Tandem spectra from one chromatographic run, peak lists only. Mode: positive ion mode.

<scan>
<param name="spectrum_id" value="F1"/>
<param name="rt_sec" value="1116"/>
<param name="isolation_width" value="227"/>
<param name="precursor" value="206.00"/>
<peak_mz>55.0547 59.0495 62.9820 78.9993 83.0932 91.0596 95.0536 98.9877 100.1157 107.0506</peak_mz>
<relInt>22.1 7.7 19.1 29.9 9.6 7.7 11.2 13.4 100.0 16.0</relInt>
</scan>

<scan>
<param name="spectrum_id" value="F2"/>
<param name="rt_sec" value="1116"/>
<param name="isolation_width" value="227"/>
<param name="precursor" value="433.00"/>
<peak_mz>55.0546 57.0703 81.0774 83.0932 98.9878 100.1157 107.0506 149.0237 203.1281 210.1493</peak_mz>
<relInt>100.0 29.2 18.8 33.0 32.4 80.1 19.6 21.3 34.9 20.3</relInt>
</scan>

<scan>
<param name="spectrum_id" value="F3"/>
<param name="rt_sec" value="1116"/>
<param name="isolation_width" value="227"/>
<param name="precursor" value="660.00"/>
<peak_mz>55.0546 69.0701 83.0932 95.0900 100.1157 182.1544 210.1493 237.0797 589.5201 590.5236</peak_mz>
<relInt>35.7 31.7 33.2 31.1 100.0 48.9 32.2 31.7 74.7 31.5</relInt>
</scan>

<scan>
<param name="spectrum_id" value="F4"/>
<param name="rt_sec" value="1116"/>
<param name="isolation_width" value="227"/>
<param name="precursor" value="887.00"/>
<peak_mz>73.0470 91.0628 167.0559 167.9802 237.0799 285.0104 299.0624 371.1021 445.1209 774.5037</peak_mz>
<relInt>82.9 100.0 45.5 42.9 97.6 44.4 71.0 83.8 43.8 55.1</relInt>
</scan>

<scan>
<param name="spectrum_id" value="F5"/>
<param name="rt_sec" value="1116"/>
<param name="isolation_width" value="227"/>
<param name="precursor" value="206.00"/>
<peak_mz>55.0547 62.9821 78.9993 79.0592 83.0932 95.0537 98.9878 100.1157 107.0506 149.0237</peak_mz>
<relInt>21.0 18.2 26.9 7.2 10.4 10.5 14.0 100.0 14.8 8.6</relInt>
</scan>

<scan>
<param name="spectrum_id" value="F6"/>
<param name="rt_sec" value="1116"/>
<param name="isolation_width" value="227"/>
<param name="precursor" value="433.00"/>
<peak_mz>55.0546 57.0703 71.0857 81.0774 83.0932 98.9877 100.1157 149.0236 203.1281 210.1493</peak_mz>
<relInt>100.0 27.7 17.9 17.6 33.2 32.5 77.5 19.1 29.1 18.8</relInt>
</scan>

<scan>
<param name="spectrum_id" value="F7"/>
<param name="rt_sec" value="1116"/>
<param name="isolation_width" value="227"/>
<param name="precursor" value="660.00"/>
<peak_mz>55.0546 57.0703 69.0701 81.0774 83.0932 95.0900 100.1157 182.1543 210.1493 589.5200</peak_mz>
<relInt>36.8 30.4 31.8 30.9 32.7 31.4 100.0 48.7 31.4 61.9</relInt>
</scan>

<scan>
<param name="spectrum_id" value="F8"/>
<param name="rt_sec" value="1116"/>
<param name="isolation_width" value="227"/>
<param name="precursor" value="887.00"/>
<peak_mz>73.0470 91.0628 167.0559 167.9801 237.0798 285.0103 299.0623 371.1020 445.1209 774.5032</peak_mz>
<relInt>93.6 99.1 49.3 49.4 100.0 49.1 72.4 83.4 42.9 48.9</relInt>
</scan>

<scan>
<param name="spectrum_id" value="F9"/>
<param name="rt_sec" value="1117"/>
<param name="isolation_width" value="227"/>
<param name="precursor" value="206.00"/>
<peak_mz>55.0546 62.9820 78.9993 83.0932 91.0596 95.0536 98.9877 100.1156 107.0506 149.0236</peak_mz>
<relInt>20.7 19.5 28.9 9.9 7.3 10.3 13.2 100.0 14.4 7.9</relInt>
</scan>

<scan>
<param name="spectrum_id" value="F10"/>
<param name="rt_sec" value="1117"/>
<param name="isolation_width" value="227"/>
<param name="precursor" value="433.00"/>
<peak_mz>55.0546 57.0703 67.0545 83.0932 98.9877 100.1156 107.0505 149.0236 203.1281 210.1492</peak_mz>
<relInt>100.0 27.3 16.7 31.9 32.7 75.3 18.2 19.1 28.3 18.0</relInt>
</scan>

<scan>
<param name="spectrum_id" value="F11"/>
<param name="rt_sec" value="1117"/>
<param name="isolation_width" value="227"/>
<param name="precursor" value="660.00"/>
<peak_mz>55.0546 57.0702 83.0932 95.0900 100.1156 182.1543 210.1492 237.0796 589.5198 590.5233</peak_mz>
<relInt>33.3 28.0 32.0 29.0 100.0 48.1 32.5 31.4 70.6 28.8</relInt>
</scan>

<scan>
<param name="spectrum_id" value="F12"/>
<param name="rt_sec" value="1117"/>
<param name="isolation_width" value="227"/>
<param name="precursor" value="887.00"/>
<peak_mz>73.0470 91.0627 167.0558 167.9801 225.0434 237.0797 285.0102 299.0622 371.1019 774.5032</peak_mz>
<relInt>93.7 100.0 45.3 45.4 36.1 90.9 43.4 65.6 72.9 37.5</relInt>
</scan>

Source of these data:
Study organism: Air samples (PM2.5)
Mass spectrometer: Q Exactive HF-X
Preparation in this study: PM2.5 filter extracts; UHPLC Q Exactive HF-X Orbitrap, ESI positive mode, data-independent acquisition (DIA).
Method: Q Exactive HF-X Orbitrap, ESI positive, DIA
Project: MCOH LC-Orbitrap HRMS ESI+ POC Dataset
Keywords: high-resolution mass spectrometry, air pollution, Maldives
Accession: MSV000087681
